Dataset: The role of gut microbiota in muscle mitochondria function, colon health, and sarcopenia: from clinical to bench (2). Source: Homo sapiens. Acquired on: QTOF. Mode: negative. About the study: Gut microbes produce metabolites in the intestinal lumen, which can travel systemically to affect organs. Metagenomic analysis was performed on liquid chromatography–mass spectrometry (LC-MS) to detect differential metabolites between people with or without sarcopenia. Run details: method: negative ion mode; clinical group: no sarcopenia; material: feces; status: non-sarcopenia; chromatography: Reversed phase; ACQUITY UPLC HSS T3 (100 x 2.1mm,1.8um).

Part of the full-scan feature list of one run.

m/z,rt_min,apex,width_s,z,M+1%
617.474,9.25,1.6e3,4,1,49
101.925,9.25,4.6e2,62,-,-
82.954,9.25,4.5e2,24,-,-
595.492,9.25,4.4e2,2,-,-
216.880,9.25,4.0e2,4,-,-
479.153,9.26,4.9e2,4,-,-
162.913,9.26,4.1e2,3,-,-
445.168,9.26,1.3e3,3,1,30
560.192,9.26,1.2e3,3,1,36
458.084,9.26,9.8e2,4,-,-
241.793,9.26,5.1e2,4,-,-
463.180,9.26,3.9e2,2,-,-
170.888,9.26,3.3e2,4,-,-
411.266,9.27,1.8e3,4,1,27
473.220,9.27,6.7e2,2,-,-
695.519,9.27,6.5e2,3,-,-
773.567,9.27,6.1e2,2,-,-
428.173,9.28,1.4e3,3,1,34
103.977,9.28,7.9e2,59,-,-
364.225,9.28,7.4e2,3,-,-
460.266,9.28,6.4e2,4,-,-
154.945,9.28,4.1e2,5,-,-
391.244,9.29,1.9e3,4,-,-
435.311,9.31,5.3e2,4,-,-
457.292,9.31,3.7e2,3,-,-
321.219,9.33,5.2e2,2,-,-
226.978,9.33,3.1e2,11,-,-
247.170,9.34,6.6e2,2,-,-
626.274,9.34,6.0e2,6,-,-
568.359,9.34,5.8e2,7,-,-
571.334,9.35,8.9e2,5,1,37
544.315,9.35,5.4e2,5,-,-
223.170,9.36,1.7e3,3,-,-
269.211,9.36,6.7e2,5,-,-
255.197,9.36,3.7e2,14,-,-
786.838,9.36,2.8e2,6,-,-
281.158,9.36,5.5e2,2,-,-
271.227,9.41,1.1e3,22,-,-
209.948,9.41,9.2e2,22,-,-
612.893,9.41,2.9e2,5,-,-
222.952,9.42,3.9e2,16,-,-
211.000,9.43,3.0e2,13,-,-
101.002,9.44,4.5e2,15,-,-
199.170,9.44,3.4e2,4,-,-
408.274,9.46,7.9e2,4,-,-
248.906,9.46,2.7e2,3,-,-
59.015,9.47,5.2e2,23,-,-
197.906,9.47,3.5e2,13,-,-
983.989,9.50,3.4e2,25,-,-
253.793,9.51,2.8e2,10,-,-
201.906,9.51,5.3e2,25,-,-
612.893,9.51,2.8e2,4,-,-
211.170,9.53,8.5e2,4,-,-
197.962,9.53,5.0e2,45,-,-
333.202,9.53,4.4e2,3,-,-
317.209,9.54,4.3e2,3,-,-
138.019,9.56,2.4e2,5,-,-
465.302,9.56,3.1e2,3,-,-
199.170,9.57,9.9e2,4,-,-
141.017,9.57,5.8e2,20,-,-
119.947,9.57,2.5e2,4,-,-
205.159,9.59,1.7e3,3,-,-
526.384,9.59,1.6e3,4,1,35
213.186,9.59,1.1e3,22,-,-
589.379,9.59,9.3e2,3,-,-
562.360,9.59,4.1e2,2,-,-
626.309,9.60,9.1e2,4,1,36
257.212,9.61,7.8e2,4,-,-
253.794,9.62,3.3e2,6,-,-
377.230,9.63,1.5e3,4,-,-
380.204,9.63,1.3e3,4,-,-
612.894,9.63,2.4e2,3,-,-
331.203,9.64,1.7e3,4,-,-
353.186,9.64,5.7e2,3,-,-
431.201,9.64,4.7e2,4,-,-
101.002,9.64,4.2e2,6,-,-
613.443,9.64,3.4e2,2,-,-
249.186,9.65,1.4e3,5,-,-
333.200,9.65,4.5e2,4,-,-
225.926,9.66,3.4e2,5,-,-
227.201,9.67,4.1e2,9,-,-
234.819,9.69,7.4e2,19,-,-
457.291,9.70,4.7e2,6,-,-
600.399,9.70,4.1e2,3,-,-
495.273,9.71,6.7e2,5,-,-
212.910,9.73,4.4e2,69,-,-
515.206,9.74,6.3e2,5,-,-
378.240,9.74,5.8e2,8,-,-
537.323,9.74,5.8e2,12,-,-
456.255,9.74,5.2e2,3,-,-
555.298,9.74,5.0e2,3,-,-
214.859,9.74,3.6e2,2,-,-
113.926,9.74,3.4e2,10,-,-
575.139,9.75,7.3e2,3,-,-
380.238,9.75,2.8e2,4,-,-
199.851,9.75,5.8e2,6,-,-
541.318,9.75,3.8e2,3,-,-
249.962,9.76,2.8e2,4,-,-
463.181,9.77,1.0e3,5,-,-
433.248,9.77,7.3e2,6,-,-
